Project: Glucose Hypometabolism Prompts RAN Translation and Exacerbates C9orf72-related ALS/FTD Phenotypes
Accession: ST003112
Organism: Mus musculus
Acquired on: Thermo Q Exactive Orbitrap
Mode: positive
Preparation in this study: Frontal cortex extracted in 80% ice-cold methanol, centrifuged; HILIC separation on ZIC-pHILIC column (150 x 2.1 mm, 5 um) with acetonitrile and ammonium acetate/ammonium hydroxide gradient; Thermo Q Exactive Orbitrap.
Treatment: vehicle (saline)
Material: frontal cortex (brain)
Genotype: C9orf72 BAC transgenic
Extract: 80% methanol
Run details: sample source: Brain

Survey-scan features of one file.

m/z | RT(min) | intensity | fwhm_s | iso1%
479.190 | 5.94 | 1.5e5 | 10 | -
268.088 | 5.94 | 6.7e4 | 14 | -
371.031 | 5.94 | 6.2e4 | 9 | -
126.091 | 5.94 | 5.4e4 | 65 | -
533.109 | 5.94 | 4.6e4 | 14 | -
555.090 | 5.94 | 4.4e4 | 13 | -
255.133 | 5.94 | 4.3e4 | 13 | -
173.091 | 5.94 | 4.2e4 | 62 | -
210.079 | 5.94 | 3.9e4 | 10 | -
478.145 | 5.94 | 3.4e4 | 9 | -
275.102 | 5.94 | 3.2e4 | 9 | -
351.040 | 5.94 | 3.0e4 | 8 | -
204.122 | 5.94 | 2.7e4 | 24 | -
268.122 | 5.94 | 2.6e4 | 9 | -
153.138 | 5.94 | 2.6e4 | 14 | -
771.159 | 5.94 | 2.4e4 | 8 | -
181.052 | 5.94 | 2.0e4 | 8 | -
247.110 | 5.96 | 1.9e5 | 13 | 14
250.050 | 5.96 | 1.9e5 | 12 | -
340.135 | 5.96 | 7.6e4 | 12 | -
357.212 | 5.96 | 5.6e4 | 13 | -
226.081 | 5.96 | 5.1e4 | 10 | -
316.186 | 5.96 | 4.2e4 | 13 | -
147.076 | 5.96 | 4.1e4 | 18 | -
232.061 | 5.96 | 2.9e4 | 8 | -
160.096 | 5.96 | 2.8e4 | 32 | -
405.198 | 5.96 | 2.6e4 | 14 | -
185.021 | 5.96 | 2.5e4 | 42 | -
187.107 | 5.96 | 2.4e4 | 20 | -
392.286 | 5.96 | 2.4e4 | 63 | -
159.076 | 5.96 | 2.0e4 | 32 | -
245.076 | 5.98 | 3.5e4 | 12 | -
190.179 | 5.98 | 2.2e4 | 17 | -
184.107 | 5.98 | 2.2e4 | 25 | -
189.123 | 6.00 | 1.9e5 | 14 | -
270.147 | 6.00 | 1.4e5 | 14 | -
298.113 | 6.00 | 4.5e4 | 12 | -
174.112 | 6.00 | 4.4e4 | 19 | -
325.016 | 6.00 | 4.0e4 | 17 | -
194.084 | 6.00 | 3.3e4 | 24 | -
175.118 | 6.00 | 3.3e4 | 20 | -
242.151 | 6.00 | 3.3e4 | 19 | -
318.190 | 6.00 | 2.4e4 | 10 | -
367.090 | 6.00 | 2.4e4 | 6 | -
480.193 | 6.00 | 2.3e4 | 10 | -
327.066 | 6.00 | 2.3e4 | 13 | -
393.296 | 6.00 | 2.2e4 | 19 | -
86.023 | 6.00 | 2.2e4 | 18 | -
212.084 | 6.00 | 2.0e4 | 19 | -
334.142 | 6.02 | 1.0e5 | 12 | -
190.107 | 6.02 | 6.9e4 | 19 | -
148.112 | 6.02 | 6.0e4 | 22 | -
322.106 | 6.02 | 5.1e4 | 12 | -
143.117 | 6.02 | 3.3e4 | 62 | -
243.169 | 6.02 | 2.8e4 | 18 | -
172.096 | 6.02 | 2.7e4 | 24 | -
356.124 | 6.02 | 2.5e4 | 8 | -
126.102 | 6.02 | 2.2e4 | 18 | -
199.107 | 6.02 | 2.2e4 | 23 | -
215.138 | 6.05 | 2.3e5 | 14 | 13
215.069 | 6.05 | 1.4e5 | 10 | -
368.136 | 6.05 | 1.0e5 | 13 | -
167.125 | 6.05 | 4.2e4 | 33 | -
315.101 | 6.05 | 4.1e4 | 9 | -
176.127 | 6.05 | 3.8e4 | 20 | -
269.148 | 6.05 | 3.5e4 | 9 | -
231.043 | 6.05 | 2.5e4 | 5 | -
469.173 | 6.05 | 2.1e4 | 10 | -
200.106 | 6.05 | 2.0e4 | 24 | -
103.086 | 6.07 | 8.0e4 | 28 | -
132.065 | 6.07 | 7.4e4 | 18 | -
269.159 | 6.07 | 5.4e4 | 15 | -
189.073 | 6.07 | 5.4e4 | 10 | -
310.174 | 6.07 | 4.8e4 | 23 | -
193.087 | 6.07 | 4.2e4 | 10 | -
176.164 | 6.07 | 3.8e4 | 19 | -
314.105 | 6.07 | 3.3e4 | 6 | -
214.073 | 6.07 | 3.2e4 | 9 | -
128.081 | 6.07 | 3.0e4 | 25 | -
367.139 | 6.07 | 2.5e4 | 10 | -
257.148 | 6.07 | 2.5e4 | 20 | -
134.071 | 6.07 | 2.5e4 | 46 | -
193.133 | 6.07 | 2.1e4 | 20 | -
183.112 | 6.07 | 1.9e4 | 31 | -
121.039 | 6.09 | 1.2e5 | 11 | -
313.090 | 6.09 | 8.8e4 | 11 | -
145.097 | 6.09 | 3.6e4 | 29 | -
283.114 | 6.09 | 3.1e4 | 12 | -
174.148 | 6.09 | 3.0e4 | 26 | -
292.123 | 6.09 | 2.7e4 | 6 | -
318.968 | 6.09 | 2.2e4 | 5 | -
137.039 | 6.11 | 2.8e5 | 15 | -
404.141 | 6.11 | 2.1e5 | 11 | 17
309.150 | 6.11 | 2.0e5 | 9 | -
314.086 | 6.11 | 1.8e5 | 11 | -
210.114 | 6.11 | 1.7e5 | 11 | -
159.019 | 6.11 | 7.2e4 | 14 | -
414.119 | 6.11 | 6.9e4 | 10 | -
351.172 | 6.11 | 5.6e4 | 9 | -
232.048 | 6.11 | 5.4e4 | 11 | -
413.123 | 6.11 | 5.2e4 | 9 | -
272.099 | 6.11 | 5.0e4 | 10 | -
209.117 | 6.11 | 4.4e4 | 9 | -
175.044 | 6.11 | 4.3e4 | 14 | -
293.120 | 6.11 | 4.1e4 | 8 | -
193.100 | 6.11 | 3.8e4 | 10 | -
308.153 | 6.11 | 3.8e4 | 8 | -
237.051 | 6.11 | 3.4e4 | 6 | -
239.993 | 6.11 | 3.1e4 | 11 | -
350.176 | 6.11 | 3.0e4 | 6 | -
410.179 | 6.11 | 2.7e4 | 8 | -
143.126 | 6.11 | 2.5e4 | 22 | -
276.179 | 6.13 | 2.1e5 | 13 | 17
167.081 | 6.13 | 9.0e4 | 33 | -
208.132 | 6.13 | 6.6e4 | 37 | -
286.175 | 6.13 | 6.6e4 | 17 | -
119.035 | 6.13 | 6.1e4 | 6 | -
307.150 | 6.13 | 6.0e4 | 16 | -
138.102 | 6.13 | 5.5e4 | 15 | -
200.127 | 6.13 | 5.0e4 | 11 | -
89.071 | 6.13 | 4.0e4 | 24 | -
137.027 | 6.13 | 4.0e4 | 16 | -
146.153 | 6.13 | 3.6e4 | 31 | -
174.091 | 6.13 | 3.4e4 | 29 | -
223.107 | 6.13 | 3.3e4 | 14 | -
260.159 | 6.13 | 2.9e4 | 11 | -
224.113 | 6.13 | 2.5e4 | 6 | -
183.076 | 6.13 | 2.1e4 | 9 | -
240.108 | 6.15 | 3.0e5 | 10 | 12
164.106 | 6.15 | 1.1e5 | 24 | -
210.134 | 6.15 | 6.8e4 | 11 | -
146.027 | 6.15 | 5.9e4 | 9 | -
142.086 | 6.15 | 5.6e4 | 50 | -
228.195 | 6.15 | 3.7e4 | 20 | -
274.080 | 6.15 | 3.6e4 | 11 | -
209.101 | 6.15 | 3.3e4 | 5 | -
214.144 | 6.15 | 3.0e4 | 36 | -
182.103 | 6.15 | 2.5e4 | 5 | -
179.069 | 6.15 | 2.5e4 | 14 | -
106.086 | 6.15 | 2.3e4 | 27 | -
280.128 | 6.15 | 2.3e4 | 6 | -
120.102 | 6.15 | 2.2e4 | 14 | -
198.098 | 6.15 | 2.0e4 | 5 | -
166.122 | 6.17 | 3.7e5 | 34 | -
116.107 | 6.17 | 3.5e5 | 30 | -
154.072 | 6.17 | 3.2e5 | 15 | -
210.148 | 6.17 | 2.8e5 | 34 | 11
88.075 | 6.17 | 1.7e5 | 25 | -
231.169 | 6.17 | 6.8e4 | 14 | -
89.059 | 6.17 | 6.0e4 | 62 | -
219.133 | 6.17 | 5.7e4 | 27 | -
259.164 | 6.17 | 3.9e4 | 9 | -
157.133 | 6.17 | 3.5e4 | 46 | -
119.060 | 6.17 | 2.9e4 | 71 | -
140.081 | 6.17 | 2.8e4 | 64 | -
110.034 | 6.17 | 2.6e4 | 6 | -
218.965 | 6.17 | 2.4e4 | 18 | -
176.999 | 6.19 | 3.1e5 | 15 | -
160.024 | 6.19 | 2.3e5 | 18 | -
180.101 | 6.19 | 8.3e4 | 24 | -
160.061 | 6.19 | 7.2e4 | 13 | -
252.144 | 6.19 | 6.0e4 | 13 | -
175.998 | 6.19 | 5.8e4 | 18 | -
234.169 | 6.19 | 3.0e4 | 28 | -
127.061 | 6.19 | 2.9e4 | 11 | -
383.133 | 6.19 | 2.9e4 | 10 | -
155.056 | 6.19 | 2.2e4 | 10 | -
136.038 | 6.19 | 2.2e4 | 9 | -
296.062 | 6.22 | 1.4e5 | 13 | -
99.055 | 6.22 | 1.0e5 | 18 | -
137.035 | 6.22 | 6.5e4 | 18 | -
231.083 | 6.22 | 4.2e4 | 6 | -
146.081 | 6.22 | 4.1e4 | 55 | -
317.016 | 6.22 | 3.0e4 | 18 | -
167.117 | 6.22 | 2.1e4 | 32 | -
137.050 | 6.24 | 3.0e5 | 14 | -
201.057 | 6.24 | 3.0e5 | 19 | -
201.051 | 6.24 | 7.8e4 | 16 | -
137.029 | 6.24 | 6.9e4 | 9 | -
370.114 | 6.24 | 5.4e4 | 13 | -
222.148 | 6.24 | 4.8e4 | 49 | -
453.085 | 6.24 | 4.1e4 | 9 | -
567.140 | 6.24 | 3.3e4 | 9 | -
155.075 | 6.24 | 2.0e4 | 11 | -
317.047 | 6.26 | 1.7e5 | 13 | 6
196.983 | 6.26 | 1.4e5 | 17 | -
222.035 | 6.26 | 1.4e5 | 17 | -
371.051 | 6.26 | 9.9e4 | 11 | -
159.033 | 6.26 | 6.1e4 | 20 | -
355.073 | 6.26 | 4.4e4 | 8 | -
161.031 | 6.26 | 3.5e4 | 18 | -
333.020 | 6.26 | 2.9e4 | 8 | -
537.164 | 6.26 | 2.4e4 | 75 | -
380.042 | 6.26 | 2.4e4 | 8 | -
685.200 | 6.26 | 1.9e4 | 9 | -
144.101 | 6.28 | 1.6e5 | 5 | -
127.122 | 6.28 | 1.6e5 | 18 | -
276.039 | 6.28 | 8.6e4 | 18 | -
279.067 | 6.28 | 4.7e4 | 13 | -
224.038 | 6.28 | 4.1e4 | 10 | -
